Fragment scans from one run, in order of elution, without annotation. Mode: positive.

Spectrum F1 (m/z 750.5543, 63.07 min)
124.9992/4
146.9811/6
184.0723/85
185.0760/18
186.0768/8
327.0767/42
453.2169/84
579.3570/100
626.5807/10
705.4968/65

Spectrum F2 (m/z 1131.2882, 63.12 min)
266.9561/20
268.0652/21
281.0708/24
281.9412/30
340.9709/44
342.9882/18
355.0479/100
356.1383/67
357.1464/67
358.1230/21
371.1310/69
372.1705/48
373.0164/50
429.0906/39
430.1853/33
431.1384/20
432.0405/29
445.1778/50
446.2266/59
447.2618/44
448.1754/31
522.2417/20

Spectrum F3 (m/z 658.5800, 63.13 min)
95.0853/6
109.1009/5
239.2354/7
240.2387/7
383.3139/42
384.3172/100
385.3202/84
552.5041/15
553.5074/63

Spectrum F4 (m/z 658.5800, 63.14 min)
383.3652/36
384.3369/81
385.3135/72
551.5744/8
552.5738/27
553.5362/100
554.2070/5

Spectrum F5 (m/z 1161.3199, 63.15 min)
355.1600/67
372.3238/55
373.0317/47
375.4117/38
430.1732/39
445.1668/43
503.1214/52
801.5459/50
838.8650/43
851.8043/44
916.9487/42
952.0521/61
955.9736/45
972.3666/41
984.8723/41
1062.1230/52
1097.8427/43
1100.9918/72
1112.3658/71
1119.9618/46
1126.3724/100
1144.1464/99

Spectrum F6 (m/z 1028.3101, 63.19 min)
223.0620/8
237.0778/100
238.0785/27
239.0743/16
311.0969/6

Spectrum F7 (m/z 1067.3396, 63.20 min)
417.3706/48
606.5803/18
759.5414/47
760.6001/22
785.5819/19
786.7091/42
810.6995/24
811.8488/20
835.9138/17
861.7086/31
882.9199/24
905.8358/19
948.9403/21
956.6930/29
979.9990/26
1007.7760/66
1008.8062/18
1011.8376/36
1012.7167/100
1022.2274/22
1050.0565/98
1051.0315/75

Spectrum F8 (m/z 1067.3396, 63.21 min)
417.4062/20
428.3794/16
430.2801/16
440.2904/24
467.4881/12
484.3467/15
543.5101/13
703.5933/16
757.5936/85
758.7379/15
759.6919/20
785.7561/36
837.7788/17
937.8837/15
1006.0721/13
1007.9722/15
1008.9320/19
1011.7228/100
1023.9532/15
1031.9673/14
1049.1523/41
1050.0231/48

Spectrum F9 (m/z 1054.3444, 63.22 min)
281.1148/12
355.0575/20
402.3482/21
403.2339/19
429.1717/9
431.4818/9
503.1242/11
744.5674/9
772.6482/10
935.9985/10
951.9136/11
966.0833/12
977.3297/100
978.0447/13
980.0188/10
992.0481/8
994.8024/14
1008.9341/11
1018.9365/10
1036.1039/59
1037.0365/32
1037.9617/10

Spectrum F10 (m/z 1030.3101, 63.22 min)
223.0613/6
237.0778/100
238.0780/45
239.0745/44
240.0756/9
311.0950/6

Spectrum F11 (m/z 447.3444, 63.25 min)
85.1080/18
99.0844/14
141.0632/73
148.9372/7
288.3616/8
289.1332/100
307.1700/35

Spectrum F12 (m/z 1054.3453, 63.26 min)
357.0093/18
402.2096/13
412.4034/11
414.2750/12
445.2708/12
554.2839/12
579.2141/12
650.4937/15
651.6403/38
673.8676/18
698.7095/13
757.3239/24
762.9570/12
935.8744/14
957.4084/14
967.6558/12
978.0944/13
979.3428/100
996.9546/14
997.6101/12
1038.1451/54
1039.1107/31

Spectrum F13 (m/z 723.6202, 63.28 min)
361.2318/29
364.2505/100
369.3574/4
600.5582/5
623.4574/17
679.4999/40
681.5542/18
706.5845/28
707.5657/5

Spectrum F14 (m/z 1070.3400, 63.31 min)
267.0514/16
281.1466/45
355.1085/100
371.1141/85
415.3941/22
429.1993/38
445.1856/53
446.2720/27
459.4923/21
487.5050/16
503.0146/28
593.3190/16
655.7693/29
762.2992/30
770.6819/15
789.4658/22
848.1387/18
877.1803/15
1010.1649/36
1012.9792/22
1052.0543/29
1053.0685/56

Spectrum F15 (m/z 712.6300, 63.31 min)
409.4815/8
411.3921/11
412.3911/23
413.3318/8
425.3820/81
426.4530/100
439.4269/24
440.3299/13
441.3844/10
566.6433/10
575.5359/7
578.6549/10
579.6722/34
588.5741/9
597.4865/8
607.5967/17
614.5590/7
625.6378/7
649.5365/8
667.5382/28
694.7329/39
695.6792/39

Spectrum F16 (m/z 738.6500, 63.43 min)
184.0312/58
186.0641/38
361.3457/41
378.3096/92
433.4232/44
453.4492/100
454.4597/39
597.6749/74
613.6683/38
614.7091/76
618.7812/40
640.6423/47
649.6057/51
650.6416/83
675.7354/31
678.5723/36
679.6045/47
693.6250/31
695.4644/98
719.8455/52
720.6768/98
721.6376/76

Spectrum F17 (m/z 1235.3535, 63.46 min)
504.0476/27
585.6429/21
608.3503/21
611.3903/25
676.5159/27
742.7499/27
798.3917/19
823.6997/24
836.3256/27
848.7797/25
856.7593/20
907.3344/19
992.9399/20
1104.6078/21
1160.0804/24
1176.2076/53
1177.2197/38
1179.7434/24
1187.2850/100
1200.7969/42
1204.1564/23
1218.1635/38

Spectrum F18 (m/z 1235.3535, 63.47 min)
341.1827/35
341.8967/26
355.0291/23
356.0347/25
429.0165/100
635.3821/30
665.3289/31
787.6906/23
840.8663/46
850.8602/45
941.1587/23
1041.2031/23
1049.1239/22
1154.1189/27
1175.1591/48
1177.9724/40
1185.7008/40
1186.3861/60
1200.5339/38
1217.1300/54
1218.0541/90
1219.0566/48

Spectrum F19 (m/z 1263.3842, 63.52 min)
267.0977/11
326.1808/16
327.0262/10
327.8528/10
341.0275/15
343.1096/37
355.1165/96
357.0323/13
417.1176/24
429.2133/100
430.0286/20
431.1064/25
445.1567/34
503.1217/38
505.1382/22
712.8666/30
756.1505/11
770.6420/16
898.4729/17
1117.6586/18
1201.5820/17
1208.6920/31

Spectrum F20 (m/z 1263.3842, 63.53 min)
281.1459/31
325.0798/17
341.0925/17
355.1151/60
356.2134/33
370.3044/7
371.3353/7
429.2136/100
430.2711/33
445.2842/15
446.1861/15
503.1872/29
504.2670/26
577.2210/12
613.4736/8
957.0336/8
965.1921/8
1034.2001/6
1127.7911/8
1186.5085/23
1198.7771/9
1220.5509/11

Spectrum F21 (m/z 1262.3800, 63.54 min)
281.0003/30
325.0268/11
326.9235/12
340.9582/51
355.1285/67
371.1857/21
415.4991/7
429.1151/100
445.0988/14
503.1523/68
577.2096/13
651.4188/7
809.5341/8
977.2175/8
980.9535/11
1021.8252/9
1033.9977/7
1184.4211/17
1185.3683/66
1186.0756/7
1199.4276/58
1244.0756/10

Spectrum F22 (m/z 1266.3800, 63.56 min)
341.1327/33
355.1375/64
356.1174/39
357.1523/48
357.9921/34
429.2390/21
430.1652/59
431.0842/72
432.1755/24
446.1467/22
503.1545/21
505.5179/32
581.2769/18
744.2883/20
942.0831/25
1033.8418/19
1050.0468/19
1188.4677/37
1189.4009/100
1203.4506/90
1222.2109/23
1248.0991/20

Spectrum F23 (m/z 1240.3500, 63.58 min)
1191.4216/100

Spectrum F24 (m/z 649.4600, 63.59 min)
347.2375/5
348.2542/5
385.3030/6
386.3309/10
441.4038/48
442.3704/100
443.3244/20
591.5286/5
592.5329/40
593.4941/12

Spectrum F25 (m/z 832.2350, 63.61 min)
149.0441/33
167.0545/8
184.0722/5
221.0831/40
225.0417/18
239.0936/20
281.0498/35
285.0082/26
299.0603/47
341.0161/17
344.9745/11
355.0681/100
359.0269/26
400.9829/9
415.0346/22
418.9934/5
429.0869/5

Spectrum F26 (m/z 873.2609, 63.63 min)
184.0844/15
599.6144/81
601.6985/8
604.6263/8
616.5316/13
617.6265/7
629.2196/6
634.7151/6
687.7356/38
689.7716/9
731.7769/9
732.7601/8
810.9277/15
812.4283/26
813.8300/100
814.8219/39
827.8904/19
829.6542/20
830.7856/9
837.0525/9
855.0072/32
855.8606/30

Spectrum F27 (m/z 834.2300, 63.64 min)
149.0440/55
184.0721/24
221.0831/54
222.0833/14
225.0416/28
239.0934/27
281.0497/39
282.0497/15
283.0471/15
285.0081/33
299.0601/56
300.0602/21
301.0575/19
341.0157/16
355.0679/100
356.0686/49
357.0656/66
359.0267/25
360.0267/13
361.0239/17
415.0341/18
417.0327/16

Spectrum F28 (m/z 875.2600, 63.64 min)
575.5006/4
601.7413/10
733.7048/98
734.7494/57
751.9557/11
752.7592/5
815.7834/7
831.6783/100
832.6575/61
857.0468/5
857.9354/11

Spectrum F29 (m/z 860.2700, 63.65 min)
207.9945/18
355.1298/26
503.2177/13
602.7241/15
653.7599/18
674.5762/68
675.6702/81
709.3212/14
719.7307/20
772.6963/41
773.6356/46
799.7056/16
800.7080/35
801.7341/92
802.7773/16
803.4008/100
804.5144/88
816.7592/24
817.7887/25
841.8824/41
842.7756/37
843.7885/20

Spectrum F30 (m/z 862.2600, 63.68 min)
552.7734/10
563.6841/13
564.5345/10
574.5439/9
576.7732/14
588.6301/20
589.5107/14
590.6643/22
605.5854/14
655.7388/20
676.6903/17
677.6449/39
721.9033/12
775.1998/18
775.8081/29
802.0505/12
802.6760/100
803.6891/60
817.0277/15
818.1488/11
844.2950/19
844.9550/31

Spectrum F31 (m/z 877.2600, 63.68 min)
184.0881/6
425.3177/4
549.6606/5
573.5332/5
602.8396/4
603.5474/8
604.4487/5
605.6042/5
621.6643/5
667.6376/4
735.7960/100
736.7457/70
737.8910/8
813.8903/6
817.8127/7
831.8861/7
833.6825/28
834.8004/10
841.9026/5
859.7979/16
860.7501/5

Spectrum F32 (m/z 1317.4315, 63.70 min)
500.4502/32
581.6366/24
726.4965/58
862.8403/46
870.9220/88
877.4829/28
991.8623/35
1007.0337/38
1012.9425/65
1017.2157/23
1117.1260/42
1123.6154/29
1195.3744/57
1234.8754/45
1255.3264/52
1260.4697/26
1261.2007/36
1274.0083/29
1275.5814/35
1283.3965/46
1301.2090/100
1302.0055/25

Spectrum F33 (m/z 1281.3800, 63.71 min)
418.9634/25
864.8773/18
911.5043/27
996.7615/19
1022.9626/28
1027.1487/30
1069.8307/27
1084.5474/22
1123.0176/21
1140.0016/24
1151.3182/50
1166.2908/15
1176.3071/29
1183.8363/19
1218.3165/15
1219.1476/21
1221.3188/19
1221.9602/22
1245.3898/29
1246.6946/24
1263.2324/100
1264.1680/69

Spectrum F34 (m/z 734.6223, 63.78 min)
184.0637/25
407.3525/5
435.3817/60
437.3881/56
601.5778/100
629.6071/10
699.6735/9
717.6659/63

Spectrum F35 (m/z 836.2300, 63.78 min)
146.9810/16
149.0441/33
221.0832/33
222.0832/12
223.0799/19
225.0417/13
239.0937/13
281.0497/19
283.0470/18
285.0084/16
299.0602/26
300.0603/12
301.0577/25
355.0680/35
356.0688/33
357.0660/62
358.0665/20
359.0602/16
361.0245/18
652.5970/100
653.6025/33
776.5891/36

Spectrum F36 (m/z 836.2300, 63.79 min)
267.0344/6
267.9143/4
269.0173/5
281.0038/9
282.0203/9
283.0132/12
355.0497/35
356.0487/37
357.0356/63
358.0377/28
359.0421/14
430.0800/5
431.1646/7
432.1221/4
505.1179/8
506.1298/7
507.1104/8
651.5791/10
776.6249/100
777.6329/47
819.1311/6

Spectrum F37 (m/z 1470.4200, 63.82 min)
599.5177/13
631.5929/21
741.4622/10
845.6343/29
847.4954/52
850.5566/12
851.6039/23
852.7717/16
869.4586/11
870.5286/45
871.5328/43
872.6984/10
877.6211/17
878.6067/29
879.4691/56
895.4896/29
896.7336/36
897.5997/100
901.0952/10
1190.0725/11
1407.4116/18
1423.7378/21

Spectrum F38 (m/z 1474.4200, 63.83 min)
599.5737/50
600.5149/4
601.6805/26
855.6907/5
856.4647/4
857.7485/4
873.5780/100
874.6287/16
875.6057/86
1465.4171/6

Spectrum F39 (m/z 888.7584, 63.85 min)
547.5591/10
561.4841/17
563.6288/26
573.6323/20
575.6059/35
587.5229/65
589.5983/83
590.6115/10
591.5274/53
601.6400/47
615.5515/35
616.6819/9
617.5781/25
633.6292/11
705.7607/16
801.6388/11
825.9194/16
829.6755/89
843.7184/100
853.8053/54
870.8553/33
871.8251/45

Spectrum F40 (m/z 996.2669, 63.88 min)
207.0503/4
237.0517/100
267.0161/5
280.9855/5
311.0551/17
355.0500/14
371.1225/10
385.1895/8
429.1594/11
445.1054/7
459.2114/9
503.1814/5
519.1285/5
533.1748/6
607.1644/8
681.3040/7

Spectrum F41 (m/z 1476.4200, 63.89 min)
573.7473/5
575.0466/4
599.7137/17
600.5441/19
601.5748/32
602.6564/48
603.5198/24
627.7305/7
851.5482/6
856.6024/13
857.6584/14
873.6058/57
874.6268/100
875.5664/54
876.5656/57
877.6699/41
879.0321/4
899.5682/7
903.8669/8
1060.0444/5

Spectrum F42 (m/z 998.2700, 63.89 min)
237.0778/100
238.0781/22
239.0743/18
311.0961/6

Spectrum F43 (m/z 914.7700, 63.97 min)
573.6286/27
575.6844/13
587.6080/57
589.5601/61
599.5836/13
600.5981/10
601.6101/30
613.5156/21
615.5356/78
616.6024/27
617.5662/20
731.6936/17
851.9612/16
854.8942/11
855.7123/76
859.4473/23
868.8761/10
869.8320/100
879.9769/32
896.3330/15
896.9851/30
897.9020/34

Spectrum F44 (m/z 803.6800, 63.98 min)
183.9834/100
185.0168/18
186.0277/7
547.5901/5
662.6909/22
747.3196/13
759.5397/8
760.6005/10
784.8220/12
785.7471/20

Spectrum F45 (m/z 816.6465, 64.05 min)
184.0253/100
184.9671/10
798.7834/5

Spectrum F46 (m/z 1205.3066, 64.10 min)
266.9725/13
325.0880/15
327.0479/22
341.2452/65
342.0069/21
355.0842/100
371.2388/61
429.0645/85
430.1434/49
445.2559/57
461.6877/10
503.2665/14
516.1824/22
519.5599/37
638.7030/13
836.9133/40
877.9860/11
1089.7413/20
1145.2230/20
1169.0518/40
1173.0657/21
1187.1605/45

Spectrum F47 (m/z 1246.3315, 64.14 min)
457.2808/43
595.0869/28
613.2540/38
640.3754/45
759.8002/34
814.7308/38
853.9043/37
920.0011/37
962.4490/28
997.4916/29
998.9686/39
1046.2159/47
1083.1631/42
1100.0098/30
1105.0944/51
1116.0676/32
1164.3396/85
1166.1155/39
1184.4354/33
1187.0913/100
1228.0824/58
1228.7856/38

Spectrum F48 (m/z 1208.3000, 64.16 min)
268.9589/15
281.0097/16
325.9213/16
343.0532/12
355.2354/12
356.0490/23
357.7367/12
371.1285/21
372.9910/14
429.0967/26
446.1263/32
504.8051/13
578.3268/16
752.0409/20
955.5621/12
1088.3549/12
1128.0326/12
1164.0770/24
1175.9718/13
1190.0958/100
1190.9158/52
1191.7310/14

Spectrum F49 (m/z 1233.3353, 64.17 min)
356.3246/63
520.6007/30
616.3900/31
633.2742/34
729.8406/44
753.7914/37
900.6539/44
915.8407/45
936.8276/33
960.7123/31
977.8151/38
1000.6746/39
1005.1255/100
1050.8214/38
1069.2111/65
1115.2142/34
1122.0662/33
1161.3832/45
1173.0621/62
1174.1843/55
1191.7676/29
1215.7582/78

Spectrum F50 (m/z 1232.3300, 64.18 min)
281.0690/37
325.1871/47
340.9542/36
355.1422/48
370.9417/55
429.2003/81
445.2609/51
524.4537/30
826.4286/27
849.8132/28
941.9449/30
1033.8650/27
1097.1577/26
1123.5577/30
1172.2233/54
1173.0536/41
1174.1166/37
1175.0680/34
1195.9421/45
1214.1580/100
1215.0551/34
1224.6595/40

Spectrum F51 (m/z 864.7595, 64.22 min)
146.9809/63
184.0720/100
207.9960/7
659.5922/23
681.5733/35
805.5585/7

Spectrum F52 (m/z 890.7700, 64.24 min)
547.5967/7
571.4868/16
573.5787/10
575.5480/25
576.5392/6
577.5599/20
589.5295/10
591.5505/15
601.5526/7
603.5554/5
617.5507/5
619.6039/7
635.5621/6
705.6387/6
707.6667/6
749.7257/8
809.8433/6
827.7913/100
831.6761/40
844.9957/6
845.7603/26
872.7695/18

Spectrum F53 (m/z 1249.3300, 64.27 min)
423.3481/53
538.3510/34
586.6359/40
591.3687/62
793.6174/100
794.8406/63
808.7272/45
809.9618/82
836.7303/47
870.0034/95
971.7513/36
993.0135/45
1034.0681/41
1061.2273/48
1077.1047/87
1103.8807/89
1109.0480/82
1115.2274/61
1175.2479/70
1213.3357/36
1231.1576/57
1232.2432/57

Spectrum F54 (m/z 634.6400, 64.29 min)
252.2671/12
253.2706/12
264.2673/87
265.2706/100
266.2738/26
268.2986/6
282.2778/24
283.2810/24
284.2841/7
616.6300/7
634.6373/4

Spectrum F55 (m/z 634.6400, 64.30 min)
264.3284/52
265.3029/52
266.3036/8
282.2976/6
283.3017/6
369.4543/5
603.7720/14
604.7652/8
615.7169/100
616.6910/54

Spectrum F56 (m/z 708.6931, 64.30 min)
184.0721/22
185.0766/4
409.3295/7
411.3472/5
495.2632/66
551.3252/100
607.3882/72
663.4510/15

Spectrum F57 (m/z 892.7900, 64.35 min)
184.0721/100
317.2068/10
575.5007/5
611.4595/5
635.4592/5

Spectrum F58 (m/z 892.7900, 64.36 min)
183.9766/6
547.5226/28
549.5372/41
573.5256/65
575.5636/90
577.5651/9
591.5417/8
601.5676/16
611.5112/5
635.6074/6
637.5333/6
811.8192/10
829.1315/5
829.7966/100
847.8022/5
874.9130/8
892.8016/52

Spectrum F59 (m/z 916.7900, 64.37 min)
571.5472/7
573.5747/4
575.5948/9
577.6731/5
589.5502/6
591.6660/6
597.6310/5
601.6118/9
603.5955/7
615.5989/10
616.5598/5
617.5942/8
635.5928/4
637.6394/6
853.8555/100
860.4650/9
861.5051/4
870.7809/6
871.8274/33
881.8195/5
898.9026/17
899.8562/5

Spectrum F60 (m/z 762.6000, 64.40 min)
184.0216/100
577.5806/9
621.6714/5
663.4952/20
744.7954/4
745.7250/5

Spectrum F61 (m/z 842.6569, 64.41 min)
184.0429/100
585.5504/16
586.5840/10
599.6190/4
657.6763/16
701.7754/7
757.7218/7
823.9972/8
824.8569/14

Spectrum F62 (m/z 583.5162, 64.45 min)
175.1395/5
189.1958/6
197.0547/5
213.1346/5
256.0702/6
267.1867/56
269.2079/8
279.3042/4
281.1836/7
285.1428/100
299.1433/21
327.3044/30
338.1957/7
427.4136/6
476.9845/4
523.4642/34
527.4419/7
537.6019/4
538.5610/6
551.5154/5
565.4510/52
566.5587/21

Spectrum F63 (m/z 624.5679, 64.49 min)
221.0495/12
269.1670/31
283.2861/10
295.1189/12
297.3253/11
337.2303/19
338.2470/24
369.1994/17
443.2383/9
543.5402/15
561.6085/42
564.5044/8
565.3992/8
566.3870/16
568.4601/48
579.5043/23
588.5559/10
589.6077/12
605.7719/10
606.6579/100
607.5532/72
624.5773/71

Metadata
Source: Mus musculus
Acquired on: LTQ Orbitrap Velos
Preparation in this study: MPLEx chloroform/methanol extraction of homogenized lung; lipid (organic) phase analyzed by LC-MS/MS on LTQ Orbitrap Velos, positive mode.
Time: 2 days
Material: lung
Method: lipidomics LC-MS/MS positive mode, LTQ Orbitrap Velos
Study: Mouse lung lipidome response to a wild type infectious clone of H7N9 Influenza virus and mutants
